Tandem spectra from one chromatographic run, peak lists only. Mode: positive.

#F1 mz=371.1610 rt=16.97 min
dominant (over 40%): 371.160 | intermediate (10 to 40%): 73.045 234.226 162.133 | minor (up to 10%): 67.053 278.179 98.104 267.001 113.079 161.130 71.048 323.124 339.181 136.119 181.038 162.950 85.045 183.067 266.201 265.265 191.097 294.178 304.304 245.219 96.089 62.984 342.892 109.100 149.125 268.000 267.135 268.263 123.117 264.263 222.021 131.161

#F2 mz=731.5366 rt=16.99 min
dominant (over 40%): 184.072 | intermediate (10 to 40%): 731.538 185.074 | minor (up to 10%): 86.096 394.347 163.015 526.473 146.980 450.294 395.213 663.470 548.458 67.052 310.191 672.453 563.475 682.355 147.045 148.985 260.938 251.127 424.901 650.864 597.218 495.324 546.461

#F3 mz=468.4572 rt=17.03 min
dominant (over 40%): 468.458 | minor (up to 10%): 58.063 400.389 59.066 420.221 413.196 451.363 419.845 355.339 423.434 344.310 412.735 384.323 421.843

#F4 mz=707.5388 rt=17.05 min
dominant (over 40%): 184.073 | intermediate (10 to 40%): 707.537 185.076 | minor (up to 10%): 186.078 184.121 86.096 239.230 124.998

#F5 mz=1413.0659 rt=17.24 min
dominant (over 40%): 1413.066 184.072 706.534 | intermediate (10 to 40%): 707.536 | minor (up to 10%): 185.077 104.104 186.082 792.616 86.095 60.079 720.554 721.547 706.474 890.607 98.980 707.632 708.556 184.237 146.981 707.836 721.471 707.110 707.483 707.380 708.535 706.631

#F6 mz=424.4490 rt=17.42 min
dominant (over 40%): 424.448 | minor (up to 10%): 239.145 407.335 392.199 393.008 368.342 392.978

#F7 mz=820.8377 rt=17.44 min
dominant (over 40%): 480.494 341.352 342.354 479.491 | intermediate (10 to 40%): 752.517 | minor (up to 10%): 131.159 89.057 133.087 131.069 213.164 786.524 481.502 115.075 453.476 343.355 569.460 227.082 268.292 523.354 186.219 500.310 693.439 547.483 146.979 480.046 481.138 269.300 753.522 398.345 809.465 785.437 341.670 443.322 159.194 81.068 81.031

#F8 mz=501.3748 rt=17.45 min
dominant (over 40%): 57.069 | intermediate (10 to 40%): 357.262 501.371 371.278 267.161 | minor (up to 10%): 83.050 360.311 483.372 114.094 113.094 204.949 109.099 213.098 295.191 364.753 478.310 357.064 400.861 484.362 439.268 269.167 479.039 213.117 456.470 358.929 372.853 372.279

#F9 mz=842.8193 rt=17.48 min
dominant (over 40%): 502.476 501.472 | intermediate (10 to 40%): 363.335 364.336 341.353 | minor (up to 10%): 342.351 503.476 669.433 728.515 363.191 774.516 365.337 146.980 729.510 545.458 351.970 523.469 502.549 363.911 86.094 826.471 742.417 502.767 657.255 148.076 502.089 504.779 504.091 606.408 501.607 502.235

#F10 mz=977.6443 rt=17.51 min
dominant (over 40%): 977.643 | intermediate (10 to 40%): 341.349 | minor (up to 10%): 336.328 809.000 213.202 752.510 851.642 338.333 636.458 944.355 807.154 806.459 501.841 973.161 637.361 635.853 878.094 637.449 954.595 635.450 944.391

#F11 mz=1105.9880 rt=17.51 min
dominant (over 40%): 765.646 | intermediate (10 to 40%): 425.302 766.646 | minor (up to 10%): 728.516 778.525 719.644 729.517 86.097 325.307 765.745 341.349 426.304 472.273 730.534 605.015 146.981 478.327 766.046 451.297 776.520 270.172 790.476 456.462 866.487 776.474 185.074 728.582 531.313 104.103

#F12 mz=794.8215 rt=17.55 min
dominant (over 40%): 454.479 341.351 342.354 453.474 | intermediate (10 to 40%): 130.157 186.220 146.979 | minor (up to 10%): 455.306 785.939 455.484 214.255 72.087 728.507 453.317 95.082 455.450 363.334 454.334 213.199 681.910 343.412 343.361 452.462 714.457 453.350 735.414 679.398 555.061 341.418 342.838 670.433 479.898 752.118 136.075 752.516 637.019

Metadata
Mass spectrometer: 6545 Q-TOF LC/MS
This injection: run type: blank
Data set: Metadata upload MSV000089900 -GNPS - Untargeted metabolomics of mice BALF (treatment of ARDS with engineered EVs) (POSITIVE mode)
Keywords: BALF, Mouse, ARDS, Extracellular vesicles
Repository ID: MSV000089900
